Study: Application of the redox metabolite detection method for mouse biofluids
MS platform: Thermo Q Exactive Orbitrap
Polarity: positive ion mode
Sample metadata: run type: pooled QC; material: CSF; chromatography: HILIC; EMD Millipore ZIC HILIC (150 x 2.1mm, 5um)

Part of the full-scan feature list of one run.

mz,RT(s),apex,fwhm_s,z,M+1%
99.055,543,3.4e4,49,-,-
351.055,544,1.0e5,19,-,-
368.048,544,9.7e4,10,-,-
414.005,544,8.2e4,13,-,-
415.026,544,7.3e4,13,-,-
233.113,544,6.5e4,12,-,-
467.548,544,5.5e4,7,-,-
399.033,544,5.2e4,19,-,-
326.095,544,4.7e4,9,-,-
302.048,544,4.2e4,10,-,-
575.035,546,1.2e5,21,-,-
85.028,546,9.7e4,19,-,-
375.539,546,8.4e4,12,-,-
272.043,546,7.4e4,18,-,-
199.009,546,6.1e4,16,-,-
462.018,546,6.0e4,19,-,-
645.033,546,4.9e4,13,-,-
232.997,546,4.5e4,28,-,-
107.070,546,4.3e4,36,-,-
288.021,546,4.3e4,13,-,-
593.041,546,3.9e4,10,-,-
113.023,547,1.2e5,16,-,-
376.056,547,1.1e5,19,-,-
560.057,547,1.0e5,12,-,-
744.092,547,9.7e4,15,-,-
417.068,547,9.6e4,27,-,-
460.020,547,9.6e4,15,-,-
321.092,547,8.8e4,13,-,-
278.001,547,8.5e4,16,-,-
364.055,547,8.2e4,13,-,-
432.044,547,6.9e4,19,-,-
508.054,547,6.2e4,6,-,-
340.000,547,5.6e4,18,-,-
135.080,547,5.3e4,40,-,-
97.028,547,5.1e4,16,-,-
357.282,547,4.7e4,240,-,-
175.043,547,4.6e4,39,-,-
382.525,547,3.8e4,16,-,-
386.046,547,3.1e4,10,-,-
550.065,549,1.1e5,21,-,-
111.008,549,9.6e4,15,-,-
304.113,549,8.2e4,6,-,-
367.149,549,6.7e4,18,-,-
278.995,549,5.5e4,15,-,-
219.047,549,5.3e4,16,-,-
130.038,549,5.2e4,15,-,-
128.034,549,4.5e4,24,-,-
735.089,549,4.5e4,13,-,-
149.060,549,3.9e4,7,-,-
252.159,549,3.4e4,89,-,-
147.090,550,1.1e5,13,-,-
147.065,550,1.1e5,18,-,-
147.027,550,1.0e5,21,-,-
130.009,550,9.1e4,21,-,-
516.032,550,7.5e4,16,-,-
580.044,550,6.9e4,21,-,-
500.054,550,6.7e4,16,-,-
457.157,550,4.8e4,24,-,-
141.091,550,4.4e4,362,-,-
143.107,550,3.9e4,101,-,-
115.039,550,3.8e4,10,-,-
507.126,552,1.0e5,16,-,-
456.060,552,6.6e4,22,-,-
405.118,552,5.7e4,28,-,-
439.034,552,4.8e4,16,-,-
103.955,552,3.8e4,45,-,-
177.055,552,3.7e4,63,-,-
128.018,553,7.2e4,16,-,-
297.040,553,6.4e4,42,-,-
178.035,553,5.0e4,66,-,-
350.326,553,4.8e4,37,-,-
179.064,553,4.3e4,28,-,-
112.039,555,7.4e4,21,-,-
162.099,555,4.2e4,60,-,-
214.986,556,7.8e4,34,-,-
85.052,556,7.0e4,9,-,-
265.179,556,6.0e4,101,-,-
215.157,556,5.7e4,98,-,-
80.049,556,5.4e4,9,-,-
404.012,556,5.2e4,24,-,-
106.086,556,4.0e4,31,-,-
233.174,556,3.2e4,67,-,-
183.101,556,2.8e4,18,-,-
345.077,558,9.1e4,16,-,-
405.020,558,7.2e4,19,-,-
240.035,558,6.1e4,33,-,-
415.211,558,5.4e4,58,-,-
235.969,558,5.1e4,9,-,-
125.107,558,4.4e4,68,-,-
281.013,558,4.2e4,25,-,-
172.097,558,4.1e4,42,-,-
182.190,558,3.9e4,85,-,-
589.032,558,3.9e4,9,-,-
581.052,559,9.6e4,15,-,-
315.127,559,6.4e4,6,-,-
418.009,559,5.8e4,18,-,-
178.123,559,5.0e4,24,-,-
130.033,559,4.8e4,18,-,-
357.282,559,4.0e4,44,-,-
79.021,559,3.6e4,9,-,-
157.170,559,3.3e4,39,-,-
125.096,559,3.0e4,54,-,-
138.055,559,3.0e4,101,-,-
101.060,559,2.9e4,49,-,-
360.149,561,1.2e5,18,-,-
189.123,561,7.3e4,21,-,-
146.092,561,5.3e4,15,-,-
87.092,561,5.0e4,108,-,-
611.183,561,5.0e4,18,-,-
166.097,561,4.8e4,21,-,-
424.363,561,4.6e4,136,-,-
471.104,561,4.6e4,67,-,-
366.064,561,4.5e4,9,-,-
612.181,561,4.2e4,31,-,-
174.992,561,4.0e4,497,-,-
325.112,561,3.7e4,12,-,-
124.040,561,3.5e4,104,-,-
301.998,561,3.4e4,16,-,-
220.177,561,3.3e4,45,-,-
249.108,562,1.0e5,27,-,-
133.061,562,8.5e4,13,-,-
221.110,562,7.6e4,9,-,-
261.144,562,7.5e4,9,-,-
117.139,562,5.6e4,62,-,-
389.053,562,5.1e4,7,-,-
114.066,562,4.4e4,19,-,-
230.140,562,4.3e4,49,-,-
327.078,562,4.1e4,57,-,-
285.069,562,4.0e4,7,-,-
167.081,562,3.9e4,22,-,-
477.397,562,3.9e4,15,-,-
116.107,562,3.8e4,103,-,-
595.035,562,3.7e4,12,-,-
191.111,562,3.5e4,53,-,-
253.179,562,3.4e4,62,-,-
362.211,562,3.0e4,39,-,-
127.075,562,2.7e4,43,-,-
142.086,562,2.5e4,36,-,-
118.050,562,2.4e4,9,-,-
124.112,562,2.4e4,21,-,-
256.092,564,1.1e5,13,-,-
190.118,564,7.3e4,13,-,-
340.393,564,5.4e4,28,-,-
289.079,564,5.2e4,7,-,-
444.331,564,4.7e4,21,-,-
123.117,564,4.6e4,42,-,-
169.122,564,3.4e4,43,-,-
185.117,564,2.7e4,35,-,-
226.097,564,2.7e4,19,-,-
413.000,565,1.1e5,16,-,-
120.044,565,8.4e4,24,-,-
206.067,565,3.0e4,45,-,-
111.055,565,2.4e4,38,-,-
361.153,565,2.3e4,6,-,-
381.079,567,8.2e4,16,-,-
236.977,567,8.1e4,16,-,-
233.046,567,4.5e4,24,-,-
398.982,567,3.9e4,13,-,-
237.169,567,3.8e4,52,-,-
166.107,567,3.5e4,43,-,-
617.030,567,3.4e4,9,-,-
188.129,567,2.7e4,30,-,-
332.005,567,2.7e4,27,-,-
236.113,567,2.6e4,35,-,-
145.049,567,2.4e4,12,-,-
181.170,567,2.1e4,14,-,-
190.035,568,2.6e4,22,-,-
127.039,568,2.5e4,19,-,-
435.012,570,1.0e5,17,-,-
476.394,570,1.0e5,30,-,-
415.042,570,8.9e4,84,-,-
74.099,570,6.9e4,8,-,-
440.943,570,5.5e4,10,-,-
570.457,570,4.9e4,50,-,-
131.118,570,4.8e4,100,-,-
336.310,570,4.6e4,56,-,-
380.241,570,4.5e4,144,-,-
312.167,570,4.3e4,52,-,-
380.336,570,4.2e4,43,-,-
240.096,570,4.2e4,54,-,-
185.092,570,4.2e4,48,-,-
512.415,570,4.0e4,52,-,-
219.097,570,3.5e4,7,-,-
408.368,570,3.4e4,26,-,-
305.268,570,3.3e4,50,-,-
520.436,570,3.3e4,45,-,-
577.414,570,3.2e4,27,-,-
332.999,570,3.2e4,27,-,-
708.487,570,3.0e4,43,-,-
244.190,570,3.0e4,51,-,-
298.346,570,2.9e4,48,-,-
155.154,570,2.7e4,30,-,-
452.394,570,2.7e4,16,-,-
535.264,570,2.7e4,12,-,-
289.273,570,2.7e4,6,-,-
400.305,570,2.7e4,15,-,-
121.101,570,2.6e4,12,-,-
614.482,570,2.5e4,23,-,-
621.439,570,2.5e4,23,-,-
384.114,571,7.8e4,15,-,-
278.124,571,5.6e4,19,-,-
160.181,571,4.3e4,67,-,-
372.065,571,4.3e4,113,-,-
280.027,571,3.7e4,21,-,-
521.381,571,3.5e4,21,-,-
493.349,571,3.1e4,26,-,-
360.977,571,3.1e4,39,-,-
413.017,571,2.9e4,11,-,-
309.227,571,2.9e4,46,-,-
168.123,571,2.8e4,35,-,-
158.165,571,2.4e4,20,-,-
127.112,571,2.3e4,17,-,-
128.034,571,2.2e4,15,-,-
247.226,571,2.2e4,12,-,-
213.048,573,7.1e4,27,-,-
143.040,573,3.7e4,41,-,-
238.180,573,2.6e4,38,-,-
428.994,573,2.4e4,12,-,-
181.008,573,2.3e4,20,-,-
139.018,574,1.1e5,23,-,-
242.985,574,6.7e4,20,-,-
226.159,574,3.6e4,52,-,-
248.016,574,3.1e4,21,-,-
464.144,574,3.0e4,46,-,-
170.129,576,6.0e4,36,-,-
125.038,576,4.0e4,49,-,-
202.068,576,3.3e4,17,-,-
249.096,577,7.7e4,15,-,-
145.170,577,7.2e4,87,-,-
230.006,577,4.3e4,23,-,-
210.087,577,3.4e4,12,-,-
277.994,577,3.2e4,24,-,-
142.134,577,2.8e4,40,-,-
190.050,577,2.4e4,24,-,-
400.253,577,2.3e4,12,-,-
329.061,577,1.9e4,9,-,-
146.165,577,1.9e4,20,-,-
250.051,579,7.1e4,34,-,-
203.143,579,2.9e4,20,-,-
122.060,579,2.6e4,26,-,-
110.057,580,9.6e4,18,-,-
198.038,580,6.5e4,11,-,-
153.071,580,4.6e4,14,-,-
203.223,580,4.1e4,20,-,-
88.039,580,3.0e4,18,-,-
445.119,580,2.6e4,26,-,-
186.160,580,2.5e4,30,-,-
251.070,580,2.2e4,26,-,-
118.050,580,2.1e4,12,-,-
243.965,580,1.9e4,12,-,-
263.073,582,6.5e4,24,-,-
150.014,582,6.1e4,14,-,-
261.121,582,3.9e4,24,-,-
123.080,582,2.1e4,15,-,-
183.101,582,2.1e4,17,-,-
89.055,582,2.1e4,11,-,-
126.091,582,1.7e4,14,-,-
350.071,583,3.8e4,20,-,-
557.246,583,3.2e4,30,-,-
176.056,583,3.1e4,14,-,-
107.065,583,3.1e4,9,-,-
304.064,583,3.0e4,26,-,-
317.149,583,2.5e4,23,-,-
160.120,583,2.5e4,15,-,-
291.253,583,2.2e4,9,-,-
202.922,583,2.2e4,9,-,-
170.093,583,1.7e4,9,-,-
318.079,585,3.0e4,33,-,-
321.054,585,2.3e4,14,-,-
128.071,585,2.1e4,18,-,-
234.149,585,2.0e4,20,-,-
189.148,586,3.8e4,100,-,-
220.133,586,2.6e4,15,-,-
118.068,586,2.2e4,9,-,-
278.269,588,2.7e4,32,-,-
477.398,588,2.6e4,20,-,-
166.046,588,2.6e4,27,-,-
258.980,588,2.3e4,14,-,-
436.303,588,2.2e4,12,-,-
535.264,588,2.2e4,11,-,-
153.139,588,2.1e4,14,-,-
285.069,589,1.0e5,17,-,-
193.008,589,8.2e4,49,-,-
196.980,589,7.2e4,15,-,-
214.059,589,5.9e4,14,-,-
167.107,589,3.7e4,48,-,-
154.086,589,2.7e4,21,-,-
268.190,589,2.5e4,24,-,-
153.102,589,2.4e4,12,-,-
226.097,589,2.4e4,12,-,-
306.300,589,2.2e4,14,-,-
505.069,591,6.4e4,14,-,-
74.094,591,4.7e4,23,-,-
508.073,591,3.7e4,12,-,-
169.170,591,2.6e4,30,-,-
92.046,591,2.3e4,12,-,-
322.077,591,1.9e4,8,-,-
183.019,592,3.2e4,9,-,-
340.267,592,2.6e4,35,-,-
289.273,592,2.4e4,18,-,-
196.105,592,1.9e4,11,-,-
437.345,594,5.7e4,134,-,-
472.339,594,4.4e4,65,-,-
278.012,594,4.0e4,30,-,-
124.041,594,3.1e4,73,-,-
758.219,594,3.1e4,40,-,-
216.985,594,2.8e4,10,-,-
422.337,594,2.5e4,15,-,-
134.045,594,2.4e4,8,-,-
217.107,594,2.4e4,26,-,-
222.097,594,2.2e4,11,-,-
230.175,594,2.2e4,9,-,-
185.154,594,2.1e4,20,-,-
600.519,595,5.6e4,59,-,-
599.003,595,5.4e4,23,-,-
449.366,595,5.3e4,43,-,-
116.071,595,4.7e4,19,-,-
468.389,595,4.5e4,39,-,-
374.062,595,4.3e4,94,-,-
431.384,595,4.2e4,20,-,-
149.060,595,3.8e4,42,-,-
364.136,595,3.0e4,40,-,-
293.989,595,2.8e4,21,-,-
120.089,595,2.4e4,14,-,-
223.063,595,2.4e4,23,-,-
685.202,595,2.4e4,13,-,-
128.034,595,2.1e4,9,-,-
141.066,595,2.1e4,21,-,-
198.014,595,2.0e4,10,-,-
114.055,595,1.9e4,8,-,-
321.092,597,9.8e4,20,-,-
473.189,597,8.3e4,12,-,-
136.061,597,6.0e4,20,-,-
113.071,597,5.6e4,18,-,-
476.321,597,4.4e4,23,-,-
312.228,597,3.2e4,16,-,-
173.201,597,2.7e4,34,-,-
628.549,597,2.6e4,35,-,-
665.014,597,2.5e4,8,-,-
408.368,597,2.5e4,7,-,-
159.157,597,2.0e4,26,-,-
173.021,598,5.5e4,13,-,-
195.003,598,4.7e4,12,-,-
156.149,598,3.7e4,43,-,-
109.101,598,2.9e4,39,-,-
448.349,598,2.5e4,30,-,-
183.169,598,2.4e4,22,-,-
193.159,598,2.3e4,12,-,-
599.996,600,3.4e4,19,-,-
263.111,600,2.8e4,10,-,-
231.097,600,2.5e4,20,-,-
429.012,600,2.4e4,15,-,-
354.285,600,2.2e4,8,-,-
144.987,602,1.2e5,43,-,-
157.134,602,1.0e5,123,-,-
223.119,602,9.6e4,15,-,-
626.030,602,6.5e4,21,-,-
150.128,602,6.3e4,77,-,-
140.126,602,6.0e4,113,-,-
488.300,602,5.6e4,116,-,-
320.061,602,4.4e4,17,-,-
683.025,602,4.3e4,35,-,-
75.093,602,4.2e4,54,-,-
170.165,602,4.0e4,54,-,-
602.955,602,3.5e4,20,-,-
168.138,602,3.4e4,18,-,-
185.165,602,3.4e4,49,-,-
407.017,602,3.4e4,18,-,-
444.989,602,3.1e4,12,-,-
211.169,602,3.1e4,42,-,-
400.254,602,2.5e4,12,-,-
253.103,604,7.5e4,28,-,-
401.000,604,7.0e4,30,-,-
253.067,604,5.8e4,36,-,-
211.019,604,4.3e4,34,-,-
149.064,604,3.5e4,29,-,-
143.154,604,3.4e4,47,-,-
677.007,604,3.2e4,18,-,-
203.143,604,2.1e4,10,-,-
216.014,606,6.9e4,13,-,-
245.113,606,4.7e4,15,-,-
337.000,606,3.8e4,23,-,-
237.169,606,2.8e4,9,-,-
190.972,606,2.7e4,35,-,-
360.077,606,2.5e4,13,-,-
298.101,608,8.9e4,13,-,-
141.139,608,5.8e4,115,-,-
573.491,608,5.6e4,102,-,-
205.082,608,4.8e4,11,-,-
188.053,608,4.7e4,23,-,-
114.066,608,4.6e4,26,-,-
128.034,608,3.0e4,13,-,-
342.997,608,2.7e4,15,-,-
441.019,611,1.0e5,20,-,-
251.034,611,8.7e4,43,-,-
256.102,611,6.9e4,15,-,-
459.029,611,6.0e4,20,-,-
297.057,611,5.7e4,40,-,-
234.025,611,5.7e4,15,-,-
481.011,611,4.9e4,20,-,-
